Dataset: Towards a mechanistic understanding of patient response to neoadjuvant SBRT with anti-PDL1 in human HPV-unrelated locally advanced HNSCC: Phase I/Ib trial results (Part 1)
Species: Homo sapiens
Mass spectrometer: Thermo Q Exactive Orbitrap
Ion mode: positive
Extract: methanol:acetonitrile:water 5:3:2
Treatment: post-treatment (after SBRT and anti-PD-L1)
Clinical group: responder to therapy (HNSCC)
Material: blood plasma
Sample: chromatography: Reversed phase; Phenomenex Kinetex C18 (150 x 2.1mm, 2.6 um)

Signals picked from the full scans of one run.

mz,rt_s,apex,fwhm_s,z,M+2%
118.035,35,2.3e6,3,1,14
133.097,35,2.0e6,2,-,-
257.977,35,1.9e6,2,1,16
280.993,35,1.9e6,2,1,17
83.039,35,1.8e6,3,-,-
241.999,35,1.7e6,2,1,27
74.531,35,1.5e6,2,-,-
74.033,35,1.4e6,2,-,-
204.957,35,1.3e6,2,1,15
101.026,35,1.2e6,3,-,-
95.546,35,9.2e5,2,-,-
216.951,35,6.7e5,2,-,-
223.989,35,6.0e5,1,-,-
266.927,35,5.4e5,2,-,-
105.004,35,5.4e5,2,-,-
115.087,35,5.1e5,2,-,-
318.937,35,3.6e5,1,-,-
84.038,35,3.4e5,3,-,-
101.053,35,3.4e5,2,-,-
198.940,35,3.3e5,2,-,-
234.961,35,4.6e5,2,-,-
369.924,35,4.1e5,2,-,-
102.034,35,1.4e8,2,1,2
90.526,35,8.5e7,2,1,2
81.521,35,4.6e7,2,-,-
167.013,35,4.1e7,2,1,1
125.986,35,3.5e7,2,1,1
143.997,35,2.3e7,2,1,1
111.039,35,1.7e7,2,-,-
70.013,35,1.7e7,2,-,-
102.536,35,1.3e7,2,-,-
99.532,35,1.3e7,2,-,-
122.547,35,9.3e6,2,-,-
97.992,35,9.1e6,2,1,-
139.018,35,8.0e6,2,1,-
255.944,35,5.7e6,1,-,-
91.028,35,5.2e6,2,-,-
102.971,35,4.5e6,2,-,-
116.002,35,3.5e6,2,-,-
84.960,35,3.3e6,2,-,-
82.023,35,3.1e6,2,-,-
120.981,35,3.0e6,2,-,-
350.892,35,2.9e6,2,-,-
232.928,35,2.8e6,1,-,-
282.905,35,2.7e6,1,-,-
418.879,35,2.3e6,2,-,-
296.970,35,2.1e6,1,-,-
156.077,35,2.1e6,5,1,-
208.039,35,2.1e6,2,1,-
102.533,35,2.0e6,2,-,-
486.867,35,1.8e6,2,-,-
272.944,35,1.7e6,2,1,14
162.007,35,1.4e6,3,-,-
273.954,35,1.4e6,1,-,-
111.541,35,1.3e6,2,-,-
214.917,35,1.2e6,1,-,-
185.023,35,1.2e6,2,-,-
323.931,35,1.2e6,2,-,-
250.938,35,1.1e6,1,-,-
83.518,35,1.1e6,2,-,-
334.914,35,1.0e6,2,1,13
171.006,35,9.6e5,2,-,-
385.902,35,9.4e5,1,-,-
502.840,35,8.4e5,2,-,-
103.032,35,8.1e5,2,-,-
129.979,35,8.1e5,2,-,-
70.515,35,7.9e5,2,-,-
402.902,35,7.9e5,2,-,-
340.931,35,7.8e5,2,-,-
548.837,35,7.8e5,1,-,-
480.850,35,6.8e5,1,-,-
307.954,35,6.4e5,2,-,-
124.044,35,6.3e5,1,-,-
91.525,35,6.0e5,2,-,-
470.889,35,6.0e5,2,-,-
171.992,35,5.8e5,2,-,-
412.862,35,5.7e5,1,-,-
82.020,35,5.4e5,2,-,-
147.990,35,5.1e5,2,-,-
113.036,35,4.6e5,2,-,-
532.860,35,4.5e5,1,-,-
538.877,35,4.5e5,1,-,-
464.873,35,4.3e5,1,-,-
300.915,35,4.2e5,1,-,-
501.086,35,3.9e5,4,1,-
284.938,35,3.6e5,2,-,-
606.864,35,3.4e5,2,-,-
124.544,35,3.3e5,1,-,-
97.534,35,3.1e5,2,-,-
79.019,36,2.3e7,2,-,-
288.922,36,1.0e7,2,1,2
220.934,36,8.7e6,2,1,-
88.024,36,4.9e6,2,-,-
304.895,36,4.6e6,2,1,7
424.896,36,3.1e6,2,1,-
356.909,36,3.1e6,2,-,-
193.974,36,2.9e6,2,1,-
152.947,36,2.4e6,2,-,-
372.883,36,1.6e6,2,-,-
170.958,36,1.5e6,2,-,-
554.854,36,1.2e6,2,-,-
104.524,36,1.1e6,2,-,-
79.520,36,1.1e6,2,-,-
622.841,36,8.5e5,1,-,-
236.908,36,7.6e5,2,-,-
690.828,36,6.4e5,1,-,-
81.015,36,6.2e5,2,-,-
434.853,36,5.4e5,2,-,-
366.866,36,5.4e5,1,-,-
758.814,36,5.3e5,1,-,-
93.016,36,5.1e5,2,-,-
570.828,36,5.0e5,1,-,-
408.919,36,4.9e5,3,-,-
638.815,36,4.6e5,1,-,-
72.010,36,4.3e5,1,-,-
826.802,36,4.1e5,1,-,-
261.961,36,4.1e5,2,-,-
706.802,36,3.9e5,1,-,-
492.883,36,2.1e6,2,1,-
440.870,36,2.1e6,2,-,-
560.871,36,1.6e6,2,1,-
628.858,36,1.3e6,2,-,-
508.858,36,1.3e6,2,-,-
576.845,36,1.2e6,2,-,-
320.869,36,1.1e6,2,-,-
644.832,36,1.1e6,2,-,-
696.845,36,1.0e6,2,-,-
712.819,36,9.4e5,1,-,-
780.806,36,7.7e5,1,-,-
764.832,36,7.0e5,2,-,-
848.794,36,6.7e5,1,-,-
456.844,36,6.2e5,1,-,-
832.819,36,5.4e5,2,-,-
575.105,36,4.4e5,4,1,36
524.831,36,4.0e5,2,-,-
592.819,36,3.9e5,2,-,-
388.857,36,3.8e5,1,-,-
916.780,36,3.8e5,1,-,-
900.806,36,3.6e5,2,-,-
864.767,36,3.6e5,1,-,-
660.806,36,3.5e5,1,-,-
191.076,36,9.3e5,3,-,-
169.095,36,6.5e5,4,-,-
270.977,36,5.5e5,3,-,-
105.043,36,3.7e5,3,-,-
770.850,37,1.3e6,2,1,-
838.837,37,9.2e5,2,-,-
177.061,37,6.4e5,3,-,-
906.824,37,5.2e5,2,-,-
178.059,37,4.0e5,3,-,-
286.951,37,3.9e5,3,-,-
327.051,37,3.7e5,2,-,-
684.843,37,3.6e5,2,-,-
226.951,37,5.3e7,2,1,1
242.925,37,4.2e7,2,1,7
90.977,37,3.6e7,3,1,-
158.964,37,1.8e7,2,1,1
378.900,37,8.5e6,2,1,6
106.951,37,8.1e6,2,-,-
446.887,37,7.9e6,2,1,7
430.913,37,7.7e6,2,1,3
362.926,37,7.7e6,2,1,2
174.938,37,7.6e6,2,1,7
514.875,37,5.1e6,2,1,7
310.912,37,4.8e6,2,1,8
462.861,37,4.4e6,2,1,14
394.874,37,4.4e6,2,1,13
498.900,37,4.3e6,2,1,3
582.862,37,3.5e6,2,1,9
294.939,37,3.4e6,2,1,-
566.888,37,3.2e6,2,1,4
650.849,37,3.0e6,2,1,10
530.848,37,2.7e6,2,1,14
718.836,37,2.6e6,2,1,11
598.836,37,2.3e6,2,1,16
634.875,37,2.3e6,2,1,-
666.823,37,2.0e6,2,1,15
734.810,37,1.9e6,2,1,15
786.823,37,1.8e6,2,1,12
702.862,37,1.8e6,2,1,-
854.811,37,1.5e6,2,1,11
802.797,37,1.5e6,2,1,16
870.785,37,1.1e6,2,1,18
189.160,37,1.1e6,2,1,-
682.797,37,8.0e5,2,1,-
614.810,37,7.9e5,2,-,-
922.798,37,7.8e5,2,-,-
750.784,37,7.3e5,2,-,-
818.771,37,6.8e5,2,1,23
938.772,37,6.3e5,2,1,-
132.003,37,6.2e5,2,-,-
886.759,37,5.9e5,1,1,20
726.823,37,5.7e5,2,1,-
760.817,37,5.6e5,2,1,-
692.830,37,4.3e5,2,-,-
828.804,37,4.1e5,2,1,-
794.810,37,4.1e5,2,1,-
768.804,37,3.9e5,2,1,-
752.830,37,3.8e5,2,-,-
836.790,37,3.6e5,1,1,-
954.746,37,3.6e5,2,-,-
700.816,37,3.4e5,1,1,-
161.128,37,3.4e5,4,-,-
820.816,37,3.2e5,1,-,-
258.899,37,1.4e7,2,1,14
122.925,37,1.2e7,2,1,15
274.873,37,2.8e6,2,-,-
190.912,37,2.7e6,2,-,-
326.886,37,2.5e6,2,-,-
478.835,37,1.3e6,2,-,-
410.847,37,1.1e6,2,-,-
546.822,37,9.1e5,2,-,-
108.949,37,7.2e5,2,-,-
342.860,37,6.0e5,2,-,-
276.871,37,6.0e5,2,-,-
170.092,37,4.8e5,4,-,-
206.886,37,4.1e5,2,-,-
192.910,37,4.1e5,2,-,-
776.792,37,3.7e5,2,-,-
844.779,37,3.5e5,2,1,-
328.884,37,3.2e5,2,-,-
480.833,37,3.1e5,2,-,-
175.119,38,1.2e6,5,1,-
327.015,38,8.6e5,2,-,-
436.858,38,7.3e5,1,-,-
420.884,38,6.5e5,1,-,-
269.993,38,5.9e5,2,-,-
342.989,38,5.6e5,1,-,-
255.978,38,5.2e5,2,-,-
285.967,38,4.6e5,1,-,-
504.846,38,4.5e5,2,-,-
488.872,38,4.3e5,2,-,-
271.952,38,3.6e5,2,-,-
708.806,38,3.5e5,1,1,-
572.833,38,3.3e5,1,-,-
104.107,38,2.7e7,1,1,-
219.026,38,1.4e7,2,1,7
200.068,38,4.0e6,1,1,-
216.923,38,3.3e6,1,-,-
232.896,38,3.0e6,1,-,-
241.008,38,2.3e6,2,-,-
207.014,38,2.1e6,2,1,7
134.019,38,2.0e6,1,-,-
234.894,38,1.0e6,1,-,-
248.870,38,1.0e6,1,-,-
180.003,38,8.9e5,2,-,-
120.003,38,8.8e5,2,-,-
150.014,38,7.8e5,2,-,-
287.013,38,7.6e5,2,-,-
352.897,38,7.4e5,1,-,-
368.871,38,7.3e5,1,-,-
233.001,38,6.4e5,1,-,-
149.993,38,6.2e5,1,-,-
150.977,38,5.2e5,3,-,-
120.966,38,5.0e5,2,-,-
339.027,38,5.0e5,1,-,-
114.893,38,5.0e5,2,-,-
250.868,38,5.0e5,1,-,-
300.004,38,4.9e5,1,-,-
172.980,38,3.8e5,1,-,-
300.884,38,3.4e5,1,-,-
361.009,38,3.3e5,2,-,-
284.910,38,3.2e5,1,-,-
137.071,38,3.1e5,1,-,-
162.112,38,9.0e7,1,1,-
114.066,38,7.0e7,2,1,-
203.052,38,5.6e7,2,1,1
90.056,38,1.4e7,1,1,-
76.076,38,1.1e7,1,-,-
130.050,38,1.1e7,4,1,-
147.076,38,1.0e7,4,1,-
184.094,38,9.7e6,2,1,-
225.034,38,7.6e6,2,1,-
169.058,38,6.0e6,3,1,-
191.040,38,5.4e6,2,1,-
120.066,38,5.1e6,2,1,-
164.029,38,2.1e6,2,-,-
96.922,38,1.9e6,4,-,-
112.896,38,1.6e6,2,-,-
152.022,38,1.6e6,1,-,-
271.040,38,1.5e6,2,-,-
102.055,38,1.4e6,4,-,-
151.144,38,1.4e6,1,-,-
104.993,38,1.3e6,2,-,-
165.013,38,1.2e6,2,-,-
98.058,38,1.2e6,1,-,-
151.048,38,9.5e5,3,-,-
125.021,38,8.5e5,1,-,-
214.006,38,8.4e5,2,-,-
106.050,38,8.0e5,4,-,-
152.032,38,7.8e5,3,-,-
115.063,38,7.1e5,1,-,-
98.919,38,6.6e5,4,-,-
220.067,38,4.5e5,2,-,-
177.024,38,4.4e5,2,-,-
151.039,38,4.3e5,2,-,-
229.980,38,3.2e5,1,-,-
132.077,39,3.6e7,2,1,1
140.068,39,1.3e7,1,1,-
129.066,39,1.1e7,1,1,-
74.061,39,7.4e6,6,1,-
136.048,39,6.9e6,2,-,-
148.060,39,5.8e6,3,1,-
383.115,39,5.1e6,2,1,-
156.042,39,4.2e6,1,-,-
94.066,39,2.5e6,1,-,-
146.081,39,2.5e6,2,-,-
244.079,39,2.2e6,2,-,-
261.011,39,1.8e6,1,-,-
192.024,39,1.5e6,2,-,-
176.103,39,1.2e6,3,-,-
318.969,39,1.1e6,1,-,-
198.085,39,1.0e6,2,-,-
122.027,39,1.0e6,2,-,-
320.966,39,6.6e5,1,-,-
154.059,39,6.5e5,1,-,-
185.032,39,6.3e5,4,-,-
271.964,39,5.7e5,1,-,-
248.999,39,5.6e5,2,-,-
196.865,39,5.1e5,1,-,-
198.862,39,4.9e5,1,-,-
263.007,39,4.8e5,1,-,-
155.043,39,4.7e5,3,-,-
206.894,39,4.5e5,2,-,-
207.998,39,4.4e5,2,-,-
169.986,39,4.3e5,2,-,-
334.943,39,4.1e5,1,-,-
376.928,39,3.9e5,2,-,-
399.090,39,3.6e5,1,-,-
214.836,39,3.5e5,2,-,-
378.925,39,3.4e5,2,-,-
193.154,39,3.4e5,1,-,-
205.068,39,3.1e5,2,-,-
146.117,39,3.1e6,2,-,-
74.097,39,1.5e6,5,-,-
179.048,39,5.6e5,1,-,-
118.086,39,1.9e8,2,1,3
116.071,39,1.6e8,1,1,-
160.133,39,1.8e7,1,1,-
70.066,39,8.1e6,1,1,-
138.055,39,5.3e6,1,1,-
186.112,39,2.7e6,1,-,-
187.057,39,2.7e6,1,-,-
83.022,39,2.7e6,2,-,-
148.097,39,2.5e6,1,-,-
138.052,39,1.9e6,2,1,-
175.108,39,1.9e6,1,-,-
229.118,39,1.5e6,1,-,-
102.067,39,1.3e6,3,-,-
139.050,39,1.2e6,1,-,-
110.060,39,1.2e6,1,-,-
119.016,39,1.1e6,1,-,-
228.973,39,1.1e6,1,-,-
188.128,39,1.1e6,1,-,-
163.053,39,9.8e5,1,-,-
145.050,39,9.1e5,66,-,-
197.089,39,8.0e5,1,-,-
234.981,39,7.7e5,1,-,-
173.092,39,7.6e5,3,-,-
121.072,39,6.7e5,1,-,-
119.084,39,6.6e5,1,-,-
170.042,39,6.4e5,3,-,-
189.123,39,6.0e5,2,-,-
117.068,39,5.9e5,1,-,-
394.072,39,5.2e5,2,-,-
176.128,39,4.9e5,1,-,-
276.119,39,4.3e5,3,-,-
141.066,39,3.7e5,1,-,-
283.027,39,3.7e5,2,-,-
441.109,39,3.7e5,2,-,-
124.076,39,3.7e5,1,-,-
128.071,39,3.6e5,23,-,-
170.033,39,3.6e5,2,-,-
195.074,39,3.4e5,2,-,-
152.068,39,3.2e5,1,-,-
134.027,39,3.1e5,1,-,-
204.123,39,7.9e7,1,1,-
72.082,39,5.6e7,1,1,-
182.081,39,2.7e7,1,1,-
144.102,39,1.6e7,1,1,-
169.035,39,1.5e7,1,-,-
130.086,39,1.3e7,1,1,-
150.058,39,9.6e6,1,1,5
165.054,39,6.8e6,1,-,-
136.076,39,6.0e6,1,-,-
229.154,39,5.1e6,1,-,-
218.138,39,4.9e6,1,-,-
212.999,39,4.3e6,1,-,-
133.032,39,3.5e6,1,-,-
137.046,39,3.4e6,2,-,-
102.128,39,2.9e6,1,-,-
270.958,39,2.2e6,2,-,-
123.044,39,2.0e6,1,-,-
248.976,39,1.6e6,1,-,-
286.932,39,1.0e6,1,-,-
255.037,39,1.0e6,2,-,-
267.058,39,9.6e5,1,-,-
172.133,39,7.5e5,1,-,-
84.081,39,7.2e5,6,-,-
85.029,39,6.5e5,2,-,-
